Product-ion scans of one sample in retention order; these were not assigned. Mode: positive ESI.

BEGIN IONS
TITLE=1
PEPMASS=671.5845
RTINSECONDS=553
234.1582 500
235.1292 186
274.1909 354
275.1594 999
303.1902 165
315.1900 885
316.1949 218
344.2281 342
345.2382 260
346.2444 160
555.4744 201
625.5141 855
626.5165 292
669.4180 161
END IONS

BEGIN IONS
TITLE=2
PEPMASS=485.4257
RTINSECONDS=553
103.0546 999
140.0792 555
226.9556 555
231.0904 652
314.9221 610
337.0513 597
372.1605 569
407.3283 569
419.1809 583
419.2379 708
482.2640 555
482.5267 597
482.5638 569
483.8127 680
END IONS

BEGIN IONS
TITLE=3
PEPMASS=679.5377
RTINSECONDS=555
171.9655 495
221.1529 471
226.9493 594
237.1615 495
270.9811 454
419.7673 471
435.2413 471
507.4231 487
563.4178 702
617.4289 999
635.4620 693
661.4631 644
663.4780 792
676.3885 536
END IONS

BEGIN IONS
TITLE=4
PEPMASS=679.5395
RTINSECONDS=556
374.1512 339
501.3897 316
505.4247 565
563.4373 344
566.4546 344
604.2748 299
618.4374 356
635.4478 463
648.3677 322
661.4631 999
662.4670 559
663.4764 982
676.4923 311
677.4515 463
END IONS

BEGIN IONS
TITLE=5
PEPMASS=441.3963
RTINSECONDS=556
144.0709 930
176.9806 741
243.9265 655
262.1570 827
283.1733 724
368.3041 861
371.1609 999
374.1974 861
380.2421 706
399.2422 637
401.7403 964
416.1748 655
436.4668 672
439.3067 724
END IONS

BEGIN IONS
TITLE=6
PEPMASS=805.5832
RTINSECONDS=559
226.9491 318
237.2246 370
313.2714 419
497.3043 737
567.3078 415
593.3292 395
638.3950 354
677.4195 427
679.3983 922
680.4011 500
719.4335 757
759.4661 999
760.4732 459
803.4866 326
END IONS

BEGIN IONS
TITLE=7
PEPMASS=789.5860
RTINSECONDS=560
226.9484 773
243.0945 518
249.1792 528
256.9666 509
271.0893 594
469.2919 716
495.2887 999
496.2939 622
509.2754 707
566.4612 518
600.3682 509
691.4315 575
786.5256 613
787.5366 556
END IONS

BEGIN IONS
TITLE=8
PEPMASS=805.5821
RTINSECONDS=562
226.9505 491
291.1962 317
429.1655 349
437.1674 343
495.2900 999
497.3085 507
498.3065 502
525.2710 418
559.3465 328
679.4044 396
717.4149 867
718.4245 418
759.4641 307
787.4919 893
END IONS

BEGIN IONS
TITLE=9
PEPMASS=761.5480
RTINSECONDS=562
158.9613 566
249.1447 417
287.1356 380
326.9173 373
383.2285 432
389.2003 470
469.2759 999
526.4620 395
546.3113 410
562.4759 581
602.5060 388
745.3515 395
752.3327 432
757.5183 373
END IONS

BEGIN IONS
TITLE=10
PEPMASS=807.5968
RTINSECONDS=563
204.1115 211
226.9511 220
333.2069 237
339.1735 165
495.3224 168
497.3090 194
667.4939 171
677.4156 203
679.3956 400
718.4160 197
759.4680 307
760.4765 206
803.4667 232
805.5045 999
END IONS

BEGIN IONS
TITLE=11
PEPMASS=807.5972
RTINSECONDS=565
177.1185 150
226.9487 204
257.2443 147
298.0171 137
463.2747 160
496.2819 160
541.2856 152
569.3331 173
679.4144 160
718.4323 168
720.4309 150
759.4672 142
788.5202 196
805.5103 999
END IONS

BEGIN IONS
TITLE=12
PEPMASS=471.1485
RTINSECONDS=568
116.0537 822
172.1139 999
173.1193 325
226.9481 366
270.0224 358
270.9783 329
286.0348 238
296.6961 218
351.6852 226
448.9950 230
454.4246 321
468.4106 584
469.2872 859
469.4159 354
END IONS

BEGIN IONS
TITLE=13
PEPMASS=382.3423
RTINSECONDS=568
74.0522 786
149.1332 765
159.1126 999
172.9902 829
287.1221 807
319.9104 872
354.2049 829
380.2029 850
380.7356 744
END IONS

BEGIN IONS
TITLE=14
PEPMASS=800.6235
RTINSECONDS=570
90.9785 340
135.1028 273
178.0255 268
241.1965 323
251.1686 290
313.2680 446
325.2537 273
430.9242 368
501.2033 307
624.5128 725
625.5113 999
639.3676 379
679.3987 525
797.5526 279
END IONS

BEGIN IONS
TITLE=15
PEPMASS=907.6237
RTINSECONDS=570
226.9518 246
274.1123 147
405.1372 209
469.2725 186
517.2749 129
545.2986 186
562.4524 155
631.3265 999
632.3340 496
633.3395 168
679.3277 563
680.3270 220
745.4806 309
905.6592 207
END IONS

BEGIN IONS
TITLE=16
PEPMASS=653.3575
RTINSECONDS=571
158.9585 384
465.2224 676
466.2306 406
493.2126 410
503.2413 999
522.2875 388
549.2863 846
550.2871 467
565.2697 432
566.2833 685
575.2648 619
593.2734 576
635.2925 659
636.2909 379
END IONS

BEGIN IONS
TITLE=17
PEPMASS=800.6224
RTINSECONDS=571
226.9520 237
357.1399 203
430.9103 209
442.3199 223
525.2623 203
595.3427 213
624.5152 999
625.5160 433
625.5733 213
639.3716 316
679.3982 354
680.4095 251
759.4544 302
797.3745 209
END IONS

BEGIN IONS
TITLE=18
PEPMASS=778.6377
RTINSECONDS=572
264.2670 116
282.2771 181
300.2862 130
371.1703 188
541.3013 165
548.5000 124
566.5084 132
584.5216 180
585.5257 83
598.3670 87
602.5341 999
603.5364 430
604.5396 174
693.4182 211
END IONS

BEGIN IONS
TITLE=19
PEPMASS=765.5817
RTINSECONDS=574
158.9623 160
171.1241 170
242.9337 179
401.8612 163
420.8333 160
447.2908 207
461.2604 182
469.2819 999
470.2728 376
537.3018 259
761.5007 160
762.4685 182
763.5042 537
763.6213 200
END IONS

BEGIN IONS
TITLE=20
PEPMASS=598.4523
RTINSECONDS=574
129.0679 187
191.1471 200
227.1328 276
277.2217 268
282.2775 230
345.0005 230
363.2814 200
538.2353 238
556.3207 200
583.5405 234
594.8627 200
595.3832 603
595.9193 255
596.3870 999
END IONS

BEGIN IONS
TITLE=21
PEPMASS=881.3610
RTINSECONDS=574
69.9878 43
172.0887 46
172.1151 276
268.0217 59
276.0071 42
382.9294 48
471.1054 999
471.9810 54
472.1048 251
473.1017 675
474.1053 193
475.1005 96
475.1441 68
477.0962 43
END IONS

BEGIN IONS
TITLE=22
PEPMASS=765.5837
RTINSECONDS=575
211.2206 251
319.2314 242
430.3904 242
431.1655 260
469.2783 762
470.2818 415
477.1266 242
537.3032 566
538.3013 246
558.8628 242
634.8742 260
718.8519 269
763.3600 246
763.4861 999
END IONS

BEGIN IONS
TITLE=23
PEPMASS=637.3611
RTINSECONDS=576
226.9497 236
362.9294 424
430.9207 534
461.2328 308
473.2305 346
559.2708 999
560.2712 294
578.2820 226
587.2656 534
611.3706 274
619.2946 476
620.3007 246
634.4541 328
635.5660 380
END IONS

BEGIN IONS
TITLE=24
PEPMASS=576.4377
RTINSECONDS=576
105.0684 510
173.1187 438
227.1267 510
235.1315 449
437.2332 500
455.3386 449
565.4048 581
565.5770 479
569.9203 469
573.3602 479
573.4355 734
573.9113 999
574.3987 877
574.9290 469
END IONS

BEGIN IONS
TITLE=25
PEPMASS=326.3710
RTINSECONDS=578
116.1081 166
121.0989 219
129.0701 183
130.1212 179
158.1498 187
167.0358 179
186.2187 203
241.1813 227
256.2633 999
256.3040 207
257.1011 191
257.2635 292
287.0113 268
324.2267 248
END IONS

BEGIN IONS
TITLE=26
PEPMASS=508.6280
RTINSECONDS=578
133.0843 536
172.1069 999
184.8877 536
187.1186 573
231.1360 597
379.9134 634
428.3451 597
437.2208 524
438.2463 524
441.2997 609
466.1625 622
471.0973 634
505.3244 853
506.3046 536
END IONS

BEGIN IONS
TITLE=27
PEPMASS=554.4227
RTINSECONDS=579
135.1122 615
159.1129 519
205.1652 528
233.1402 615
244.8387 461
321.2648 509
387.8046 490
528.9955 471
543.3855 576
551.3499 999
551.6279 615
551.8519 586
552.3567 721
552.3907 673
END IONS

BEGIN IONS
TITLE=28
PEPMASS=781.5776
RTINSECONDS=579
266.2510 177
282.2758 192
286.2440 196
313.2789 177
425.1742 184
469.2814 237
471.2710 151
584.5242 294
602.5332 424
603.5324 220
653.3871 999
654.3884 310
778.5635 171
779.5607 139
END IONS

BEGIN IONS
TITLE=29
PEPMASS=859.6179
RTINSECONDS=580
203.1067 395
226.9469 999
249.1501 419
378.9056 427
434.3544 491
474.9402 459
498.9211 435
530.5345 419
557.3208 572
566.8793 459
711.5026 427
744.5815 532
789.5059 403
792.5580 443
END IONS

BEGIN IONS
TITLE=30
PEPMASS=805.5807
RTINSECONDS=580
313.2712 245
331.1896 154
497.3074 634
498.3089 296
569.3295 386
570.3349 154
637.3927 195
677.4207 337
678.4197 192
718.4529 268
759.4626 999
760.4639 551
761.4673 227
787.4922 239
END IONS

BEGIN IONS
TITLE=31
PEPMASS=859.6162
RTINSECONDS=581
226.9470 999
243.0796 637
282.9600 612
371.1484 686
447.2224 637
488.2861 761
505.3873 799
534.2908 699
631.2161 836
789.5202 986
790.5183 836
826.3716 699
857.5588 674
857.6523 649
END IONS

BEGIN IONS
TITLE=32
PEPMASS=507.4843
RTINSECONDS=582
177.1295 999
226.9530 676
244.9386 676
265.2602 749
313.2863 676
314.2747 749
319.7830 808
441.2583 764
441.2959 999
463.4177 705
492.2720 823
504.5066 749
505.1728 705
505.3763 749
END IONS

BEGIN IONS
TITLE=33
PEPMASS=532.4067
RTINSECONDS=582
171.0592 540
188.1035 509
192.1114 530
215.1257 500
329.2390 785
391.2178 611
395.2310 509
465.2159 866
521.3802 734
529.1241 530
529.9026 663
530.3729 999
530.4070 754
530.4994 550
END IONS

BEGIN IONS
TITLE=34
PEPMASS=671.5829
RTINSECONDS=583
234.1590 93
235.1299 999
236.1330 95
274.1895 245
275.1610 61
304.2711 61
343.2233 152
345.2410 47
555.4707 127
556.4845 58
600.4291 65
603.3473 53
625.5176 129
626.5177 66
END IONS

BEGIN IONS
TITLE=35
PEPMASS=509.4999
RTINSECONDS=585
144.0761 53
155.1021 53
188.1108 55
210.1173 77
306.8944 55
373.2103 86
380.2859 50
469.3448 50
471.1010 130
472.1128 56
499.3409 52
507.3310 197
507.4377 999
507.7919 56
END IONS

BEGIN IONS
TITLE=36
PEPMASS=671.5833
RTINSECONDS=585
234.1563 154
235.1295 999
236.1303 114
274.1908 308
304.2687 67
311.2920 64
315.1930 99
343.2213 67
555.4785 116
556.4742 91
601.4370 71
625.5170 65
626.5150 98
669.6029 63
END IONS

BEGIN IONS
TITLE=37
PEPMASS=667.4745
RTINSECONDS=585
235.1300 999
274.1920 219
311.2963 144
343.2197 196
458.3288 128
465.2264 96
555.4762 175
556.4813 134
599.4236 510
600.4260 460
621.4082 253
625.5116 186
664.9525 108
665.4344 203
END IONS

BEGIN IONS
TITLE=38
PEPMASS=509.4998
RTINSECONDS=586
133.0821 184
188.1027 155
251.1186 157
298.6776 165
306.8934 222
373.7059 137
373.7559 165
395.7175 137
430.3845 140
471.1065 364
492.5543 184
499.3555 259
507.3144 361
507.4365 999
END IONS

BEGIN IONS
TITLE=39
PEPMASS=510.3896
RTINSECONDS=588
133.0844 72
237.1500 85
384.9221 70
430.3907 82
439.1665 78
471.0986 154
473.1017 77
499.3393 102
499.8598 98
507.3236 125
507.4391 90
507.8600 114
508.4492 124
508.5762 999
END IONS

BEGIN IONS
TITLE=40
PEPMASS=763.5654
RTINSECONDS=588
129.0449 382
216.9303 388
257.1046 361
286.2467 368
313.2707 999
469.2704 493
489.2452 749
493.4029 347
535.2916 555
585.4449 354
589.1545 354
595.3970 388
604.4663 409
754.2734 368
END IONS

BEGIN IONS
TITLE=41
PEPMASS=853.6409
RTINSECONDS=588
172.1102 505
203.1437 525
253.0618 525
275.0737 545
279.1935 505
315.2901 505
341.1489 747
393.2948 484
471.2639 484
597.3177 999
598.3078 565
790.5214 595
812.5010 525
850.6309 605
END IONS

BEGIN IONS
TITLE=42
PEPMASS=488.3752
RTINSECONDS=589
133.0822 301
166.0898 289
226.9551 307
261.0604 284
336.2562 301
351.2021 477
406.2015 307
469.4413 278
477.3420 999
481.7720 346
485.2857 448
485.7953 358
486.2434 324
486.7686 278
END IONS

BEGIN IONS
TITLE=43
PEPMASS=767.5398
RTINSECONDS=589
158.9599 547
212.2111 358
226.9487 999
235.1349 371
313.2686 880
489.2534 390
490.2479 566
507.4073 471
519.2932 917
603.4428 459
763.3789 446
763.4944 660
764.5018 477
765.5178 496
END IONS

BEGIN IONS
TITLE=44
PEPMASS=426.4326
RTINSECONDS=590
267.7357 442
288.9146 628
294.2852 451
301.1281 646
303.2487 504
310.2751 451
310.8677 389
311.2941 398
342.2083 433
344.2028 398
363.9116 504
385.1708 610
408.3792 999
424.2123 451
END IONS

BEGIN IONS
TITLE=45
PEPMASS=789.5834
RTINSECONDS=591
215.1724 273
226.9538 329
234.1533 239
243.9392 239
343.2313 226
455.3179 231
469.2796 316
497.3026 812
511.3235 252
531.2438 376
532.2476 290
533.2809 402
639.3720 231
787.4985 999
END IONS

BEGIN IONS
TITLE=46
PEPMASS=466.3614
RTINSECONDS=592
166.0909 366
210.1147 389
242.2893 366
265.9580 328
329.1801 389
330.2008 450
357.1746 328
397.2396 336
409.3802 336
455.3436 473
455.8193 488
463.2948 999
463.7776 351
464.3818 351
END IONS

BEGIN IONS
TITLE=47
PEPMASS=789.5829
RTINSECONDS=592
123.1177 495
173.0797 866
203.0474 428
266.9939 438
324.2899 438
332.9511 447
379.9101 428
430.9196 666
497.3057 675
533.2672 809
574.9443 514
599.4199 666
719.8724 438
787.4960 999
END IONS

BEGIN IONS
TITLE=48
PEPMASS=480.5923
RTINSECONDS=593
128.9572 584
129.9875 714
144.0810 623
173.0823 571
190.0182 558
276.1562 752
362.2774 700
398.2754 675
441.2989 882
442.2999 999
444.8086 597
451.7667 610
465.2313 571
477.4445 675
END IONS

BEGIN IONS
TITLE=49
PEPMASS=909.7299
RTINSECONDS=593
133.0845 178
158.9650 644
217.0975 235
226.9494 999
280.2287 190
343.2216 186
379.2975 190
478.4060 182
566.8824 252
582.8972 206
634.8823 190
684.3774 206
841.5551 182
907.5566 260
END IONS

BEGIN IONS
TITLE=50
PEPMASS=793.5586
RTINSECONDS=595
167.0615 86
185.1287 79
226.9514 126
231.1543 90
262.1642 84
497.3057 96
517.2761 999
518.2843 237
519.3016 78
661.9388 97
789.5055 159
790.5244 213
791.5120 220
791.6065 138
END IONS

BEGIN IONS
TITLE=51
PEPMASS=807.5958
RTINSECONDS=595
181.0441 206
195.0683 214
199.0546 179
301.0880 281
373.1059 249
385.1781 194
469.2658 179
497.3041 479
498.3099 360
625.3960 189
639.3683 999
640.3720 383
789.5099 246
805.5056 894
END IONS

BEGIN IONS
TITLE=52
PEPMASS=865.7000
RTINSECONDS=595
224.1288 233
226.9496 999
230.9909 214
303.2692 238
321.1828 223
371.1598 223
517.2885 457
592.5789 233
605.4562 219
737.3879 223
793.4955 338
794.4666 328
795.4778 309
821.4705 352
END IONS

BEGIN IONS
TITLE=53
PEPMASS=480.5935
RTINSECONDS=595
127.1466 799
142.0577 739
155.0674 999
179.0707 819
205.0826 859
224.0334 819
226.0425 819
343.2249 839
345.2260 739
345.8770 719
347.2292 799
441.3050 779
444.3149 879
466.4548 739
END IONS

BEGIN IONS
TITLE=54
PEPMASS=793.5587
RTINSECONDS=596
216.1864 132
226.9482 154
333.2375 156
334.2483 140
374.2332 150
497.3107 136
517.2744 999
518.2797 491
592.3755 136
789.5054 152
789.5178 220
790.5046 208
791.5251 707
791.6074 154
END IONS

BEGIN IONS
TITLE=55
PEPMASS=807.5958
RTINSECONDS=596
301.0855 673
497.3051 971
569.3306 882
583.3362 819
625.4070 387
639.3701 999
640.4177 398
672.4056 415
679.4419 398
681.4459 612
719.4534 662
789.5140 584
790.5049 460
805.5087 999
END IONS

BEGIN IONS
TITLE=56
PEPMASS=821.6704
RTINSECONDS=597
153.1406 423
213.1541 468
245.1845 513
265.9587 522
271.1751 504
273.2238 495
289.1257 450
305.1261 432
330.1859 468
446.8983 432
787.5193 459
817.5966 504
819.4798 450
819.5444 999
END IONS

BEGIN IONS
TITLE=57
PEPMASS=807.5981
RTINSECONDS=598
226.9561 476
313.2743 378
315.1070 540
463.2298 370
497.3052 701
498.3482 438
569.3268 999
611.3747 391
639.3668 370
679.4343 706
721.4482 544
722.4612 404
761.4816 327
805.4980 463
END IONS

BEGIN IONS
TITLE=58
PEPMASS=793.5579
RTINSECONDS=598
107.0853 158
161.1299 186
189.2179 155
202.1324 200
226.9500 166
262.8801 155
337.1177 255
495.2833 211
497.3037 277
498.3174 236
517.2750 397
639.3466 153
791.5253 999
791.6089 191
END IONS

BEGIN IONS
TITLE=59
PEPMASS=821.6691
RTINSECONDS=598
109.1004 682
226.9522 658
243.9491 975
301.2109 682
311.2607 524
484.8823 548
518.2947 573
586.7515 560
642.5508 792
656.2988 682
817.5108 621
817.5869 780
819.4587 999
819.5441 621
END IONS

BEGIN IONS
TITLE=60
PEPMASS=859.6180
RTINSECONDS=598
299.0768 340
333.2523 298
395.2388 283
515.8828 298
521.4300 309
575.3018 330
589.3573 303
659.5502 288
689.4151 298
698.4998 283
791.5303 999
793.4748 303
793.5559 293
839.5064 298
END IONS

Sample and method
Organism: Cyanobacteria
Instrument: maXis
Preparation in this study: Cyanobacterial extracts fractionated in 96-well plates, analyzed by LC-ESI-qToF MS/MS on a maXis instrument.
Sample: method: LC-ESI-qToF MS/MS, maXis
Title: Cyanobacteria
Repository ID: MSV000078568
